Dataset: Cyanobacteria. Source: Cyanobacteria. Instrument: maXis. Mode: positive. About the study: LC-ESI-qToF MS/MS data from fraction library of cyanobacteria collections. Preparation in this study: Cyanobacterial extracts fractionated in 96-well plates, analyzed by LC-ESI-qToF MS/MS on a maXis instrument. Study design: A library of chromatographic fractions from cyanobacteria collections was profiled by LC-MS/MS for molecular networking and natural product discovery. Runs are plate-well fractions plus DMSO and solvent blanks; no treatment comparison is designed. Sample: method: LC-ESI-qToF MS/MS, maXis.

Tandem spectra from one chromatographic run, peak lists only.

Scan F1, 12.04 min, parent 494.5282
(90.9816 134) (158.9689 121) (158.9921 172) (167.0276 134) (182.0165 140) (216.9256 143) (226.9540 1000) (227.9534 127) (235.1112 121) (242.2836 213) (243.2914 185) (256.2601 143) (269.3009 175) (270.2750 127) (270.3239 185) (271.3294 127) (283.7404 127) (290.9793 124) (294.9384 143) (301.1206 124) (352.9728 175) (367.1814 131) (371.1616 127) (425.2257 124) (426.0139 162) (453.3708 131) (492.3019 131) (492.5488 602)

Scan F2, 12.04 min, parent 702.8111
(47.9600 66) (95.0850 58) (158.9633 202) (180.0272 58) (226.9520 1000) (235.0715 69) (257.1528 61) (294.9409 125) (298.9731 56) (361.1663 54) (362.9275 214) (364.9161 78) (401.2173 59) (417.2006 81) (430.9135 715) (431.9142 54) (466.5356 90) (477.3132 55) (498.9016 270) (565.3195 74) (566.8864 198) (568.9067 59) (581.8661 55) (667.5418 55) (696.0611 55) (699.5090 134) (699.5515 58) (700.2886 94)

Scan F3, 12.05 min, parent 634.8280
(109.1322 109) (137.0555 104) (158.9632 539) (159.9662 96) (174.9400 86) (213.0451 94) (226.9503 875) (227.9694 111) (228.9550 94) (257.1145 125) (268.9582 98) (294.9356 125) (311.2902 90) (321.2462 90) (362.9267 1000) (362.9705 129) (363.9295 141) (430.9115 764) (431.9206 131) (439.2752 90) (498.8988 236) (498.9706 104) (591.3317 88) (598.4031 100) (631.3971 100) (631.4428 141) (631.4974 98) (632.5641 115)

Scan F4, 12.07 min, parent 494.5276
(127.1180 195) (158.9647 203) (198.9975 120) (212.2358 135) (226.9509 501) (240.2779 117) (241.0929 117) (242.2884 143) (270.2825 112) (270.3117 315) (284.2908 163) (294.9425 198) (314.0577 117) (324.3284 143) (334.3312 109) (357.1545 123) (363.7885 132) (381.3366 109) (383.0717 129) (383.6561 132) (399.9584 135) (455.3141 123) (475.8716 126) (479.4901 112) (483.9143 112) (491.5368 129) (492.4286 126) (492.5489 1000)

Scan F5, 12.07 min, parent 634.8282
(58.9872 106) (90.9779 108) (129.9992 110) (158.9660 1000) (159.9674 83) (176.9701 83) (195.1092 114) (226.9523 736) (227.9575 106) (231.1647 85) (283.2717 94) (294.9398 154) (296.9366 112) (303.2172 83) (318.2789 83) (326.1838 96) (362.9260 871) (364.9291 98) (373.2352 87) (377.2750 87) (430.9154 807) (431.9230 96) (482.5295 98) (498.8986 247) (566.8846 104) (631.3879 94) (631.5038 133) (632.4248 91)

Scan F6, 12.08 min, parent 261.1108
(178.9942 489) (180.9835 255) (185.0658 372) (190.0914 415) (235.1695 436) (259.0233 447) (259.1203 1000) (259.2828 649)

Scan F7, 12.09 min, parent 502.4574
(90.9798 202) (158.9700 193) (159.9617 171) (162.9460 298) (164.9793 184) (184.8884 241) (202.9072 259) (226.9482 1000) (227.9537 167) (296.9400 171) (298.9752 167) (301.2183 228) (362.9286 175) (368.9418 210) (430.9120 158) (434.7746 175) (443.8797 237) (454.4991 219) (486.1055 175) (499.3761 175) (500.5195 838)

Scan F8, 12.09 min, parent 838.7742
(158.9642 155) (173.0765 116) (178.1421 73) (221.0900 87) (226.9521 1000) (227.9510 84) (235.1298 64) (293.2068 67) (294.9405 70) (362.9239 228) (420.3775 75) (430.9149 408) (461.3422 93) (498.9099 158) (557.4276 84) (564.8897 68) (566.8880 523) (567.8936 76) (634.8775 198) (648.4575 128) (655.8361 65) (685.4348 65) (685.7213 67) (702.8569 377) (703.8710 84) (770.8589 110) (835.9673 116) (836.2493 67)

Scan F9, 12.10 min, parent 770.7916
(76.9236 53) (122.1046 59) (158.9647 157) (221.1965 54) (226.9515 1000) (227.9514 198) (228.9543 57) (264.9756 55) (293.2308 55) (294.9356 78) (296.0697 48) (320.2879 66) (362.9276 200) (430.9146 404) (473.0724 61) (474.0717 86) (474.5052 52) (498.9023 327) (499.9095 69) (500.8921 57) (502.4565 59) (566.8862 272) (567.9042 74) (604.5189 59) (634.8792 198) (635.9413 51) (702.8589 59) (766.5275 51)

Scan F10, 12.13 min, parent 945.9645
(174.9503 32) (226.9505 101) (254.8827 35) (265.9594 36) (277.1392 64) (294.9372 46) (300.9619 35) (336.9229 45) (362.9222 70) (372.1823 44) (385.1774 40) (430.9143 67) (466.5319 1000) (467.5352 260) (468.5404 39) (496.9225 32) (522.5997 33) (566.8837 44) (578.5303 33) (609.9172 37) (634.8875 42) (665.5078 44) (672.7916 34) (676.8961 42) (746.8912 42) (758.6834 33) (881.3383 33) (943.7584 35)

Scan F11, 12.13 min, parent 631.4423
(90.9820 84) (97.9372 88) (133.9838 100) (150.1071 96) (158.9658 559) (178.0065 82) (216.9023 94) (226.9511 1000) (245.9806 84) (294.9390 80) (304.2018 82) (312.8384 80) (362.7906 98) (362.9252 639) (371.1656 84) (378.2958 88) (403.2520 90) (430.9122 582) (447.3617 108) (467.5344 88) (498.8929 167) (558.8375 88) (563.4639 96) (566.8772 145) (598.3792 82) (598.8779 88) (628.6130 88) (628.8748 114)

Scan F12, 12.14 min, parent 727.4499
(158.9595 21) (226.9486 24) (235.1312 21) (639.2831 21) (685.4347 1000) (686.4375 456) (687.4380 124) (688.4404 28) (703.4363 25) (725.4067 20)

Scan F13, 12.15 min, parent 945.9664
(158.9598 76) (226.9542 127) (227.9508 60) (235.1422 80) (242.9294 53) (270.9727 59) (301.1744 53) (362.9235 100) (362.9693 76) (430.9110 71) (464.4764 55) (466.2322 56) (466.4556 71) (466.5348 1000) (467.5370 422) (468.5383 159) (480.5065 74) (495.3010 56) (548.2341 56) (566.8700 61) (580.8021 57) (620.2474 56) (673.8884 55) (810.9232 78) (812.8475 55) (898.6880 60) (941.8086 72) (942.8198 53)

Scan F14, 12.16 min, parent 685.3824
(226.9525 902) (249.1405 230) (266.8518 323) (270.2825 235) (362.9277 417) (363.9259 216) (413.3295 235) (426.6523 230) (430.9112 368) (447.3757 230) (467.2992 270) (505.8490 255) (517.5343 225) (522.5994 250) (523.5955 216) (551.2397 260) (553.3395 265) (558.8392 265) (566.8771 230) (569.1488 221) (592.7977 221) (646.4437 221) (650.4266 230) (679.6500 299) (683.4344 1000) (683.5956 294) (683.6462 289) (683.7018 304)

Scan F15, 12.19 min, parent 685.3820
(107.9653 281) (153.0473 335) (158.9631 427) (214.1596 305) (226.9512 1000) (304.2164 299) (348.1897 281) (362.9240 512) (378.9161 299) (404.9330 274) (430.2973 293) (441.3015 335) (447.8951 281) (488.8610 281) (524.6337 281) (544.5552 287) (546.0236 348) (552.0899 281) (566.8834 287) (584.3712 281) (608.4058 451) (614.3545 293) (617.0604 317) (671.1681 293) (682.7124 323) (683.4370 384) (683.5451 415) (683.6283 488)

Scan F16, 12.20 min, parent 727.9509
(158.9675 29) (226.9532 41) (235.1027 24) (239.9267 23) (241.1550 24) (291.1906 24) (334.2844 22) (338.9466 22) (345.2070 30) (362.9165 35) (372.1946 24) (389.8476 22) (420.8811 28) (430.9032 32) (467.5397 22) (468.3274 22) (498.9040 24) (511.3595 22) (548.2998 23) (657.3668 25) (685.4351 1000) (686.4360 500) (687.4339 102) (688.4370 52) (689.4560 34) (704.6522 24) (725.5560 30) (725.9883 22)

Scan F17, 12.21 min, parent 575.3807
(175.9762 442) (226.9494 808) (226.9904 519) (235.1269 423) (242.9257 529) (268.3010 433) (305.2652 356) (322.8823 366) (371.1627 356) (372.2057 384) (374.8903 433) (425.8340 366) (440.9249 366) (463.3061 414) (464.3134 433) (465.2229 423) (480.5194 731) (483.7745 491) (492.5368 414) (508.1376 452) (548.3365 394) (560.6131 423) (572.5693 1000) (573.3160 423) (573.3915 904) (573.4442 481) (573.5391 981) (573.5732 942)

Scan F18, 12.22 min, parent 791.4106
(60.9162 219) (158.9656 299) (226.9492 446) (252.8697 183) (353.2053 167) (362.9219 191) (430.9122 231) (441.2383 175) (447.9096 211) (474.4096 399) (483.3412 163) (487.2427 187) (498.9091 179) (522.6030 271) (533.2519 231) (534.2523 291) (561.2493 191) (593.2732 1000) (594.2828 207) (595.2898 251) (681.3971 295) (731.4664 223) (732.4492 175) (757.0417 271) (788.7189 183) (789.3064 275) (789.4204 263) (789.8713 171)

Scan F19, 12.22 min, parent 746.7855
(146.1162 69) (157.9928 64) (158.9658 69) (226.9514 333) (243.1707 85) (265.9581 124) (273.1850 64) (299.1113 63) (333.2842 66) (379.9236 63) (450.3049 74) (451.2893 66) (515.4440 64) (521.8793 84) (608.8765 63) (611.9099 66) (678.4374 63) (681.4086 63) (693.3428 127) (694.3309 64) (701.4224 77) (702.8989 64) (708.7618 66) (709.3824 1000) (710.3900 346) (711.3745 266) (743.4744 64) (743.8092 84)

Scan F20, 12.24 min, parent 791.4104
(226.9509 595) (252.8822 176) (362.9263 159) (430.9171 150) (447.9304 113) (474.2538 120) (474.4161 168) (498.8986 240) (515.2372 144) (533.2521 638) (534.2556 281) (545.9810 111) (566.8749 150) (575.2696 166) (579.2872 120) (585.9348 135) (593.2722 1000) (594.2779 575) (595.2749 187) (713.4493 185) (717.3858 122) (731.4443 231) (756.5116 155) (758.0099 118) (759.4559 128) (788.6522 137) (789.5758 113) (789.6360 155)

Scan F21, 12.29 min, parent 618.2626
(162.0968 60) (226.9535 86) (287.1063 78) (315.0559 341) (316.0626 94) (317.0534 172) (318.0553 68) (333.0651 456) (334.0693 116) (335.0640 320) (362.9231 59) (430.9184 77) (465.1602 76) (505.1966 89) (521.2244 1000) (522.2280 345) (523.2213 480) (524.2241 169) (535.5345 60) (562.2497 70) (564.2525 78) (577.2889 980) (578.2874 417) (579.2867 683) (580.2906 165) (615.5966 70) (616.4187 74) (616.5827 59)

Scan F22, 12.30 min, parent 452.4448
(180.9853 591) (201.2080 591) (226.9552 530) (228.2317 545) (229.2363 576) (235.1003 606) (244.9249 591) (249.9111 727) (250.8841 743) (256.2636 1000) (270.2731 757) (298.3007 712) (341.3625 560) (369.4481 621) (369.9914 591) (381.8862 545) (414.2775 621) (430.9138 757) (450.2516 621)

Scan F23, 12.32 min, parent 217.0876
(140.1086 637) (149.0224 550) (160.1090 550) (200.1087 594) (215.0869 1000) (215.1206 507) (215.1482 811)

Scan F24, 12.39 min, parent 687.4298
(105.0736 104) (123.1184 86) (158.9707 96) (193.1381 108) (200.9535 88) (226.9540 163) (243.1182 84) (257.1088 78) (265.9583 86) (291.2245 84) (294.9378 94) (329.2462 88) (419.3829 432) (420.3887 247) (430.9162 82) (489.2878 82) (543.9888 82) (545.5214 88) (561.1414 104) (567.2434 80) (591.5026 96) (646.5037 78) (651.5037 376) (652.5045 179) (653.4938 187) (685.4324 1000) (685.5437 98) (685.5745 108)

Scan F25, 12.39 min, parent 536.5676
(157.9554 106) (158.9650 143) (192.0445 127) (233.2178 122) (256.2591 96) (264.9241 135) (265.9571 149) (270.3122 109) (271.2809 98) (278.9780 98) (284.2943 249) (299.3181 130) (336.9257 117) (340.3805 106) (401.9432 127) (467.8021 106) (493.5491 106) (494.9913 98) (516.5292 135) (520.5595 143) (533.3249 210) (533.3909 111) (533.4677 101) (533.5430 117) (533.8305 103) (534.5504 183) (534.5837 133) (536.5737 1000)

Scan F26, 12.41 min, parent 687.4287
(107.1173 145) (158.9661 182) (210.1945 99) (218.9211 92) (226.9490 152) (237.1793 99) (247.0875 106) (294.9423 92) (298.9227 119) (317.9070 112) (401.9417 97) (419.3853 550) (420.3891 147) (431.9216 101) (447.9098 112) (488.8748 101) (557.2599 97) (620.9129 95) (651.3152 103) (651.5102 290) (653.5114 213) (654.4963 178) (654.9157 97) (683.6299 101) (684.4306 110) (685.1760 112) (685.4326 1000) (685.6554 97)

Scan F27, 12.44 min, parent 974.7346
(146.1237 84) (158.9659 163) (209.1342 80) (226.9519 1000) (326.8678 77) (357.1550 78) (362.9242 422) (363.9308 106) (430.9088 228) (450.2762 86) (466.5367 273) (467.5373 77) (494.5891 77) (498.8982 95) (512.8280 81) (522.5939 188) (523.6006 173) (524.5999 158) (566.8821 95) (603.2733 75) (702.8622 133) (702.8834 104) (703.8623 101) (736.8493 77) (770.8400 136) (792.9822 74) (838.8394 140) (971.5552 86)
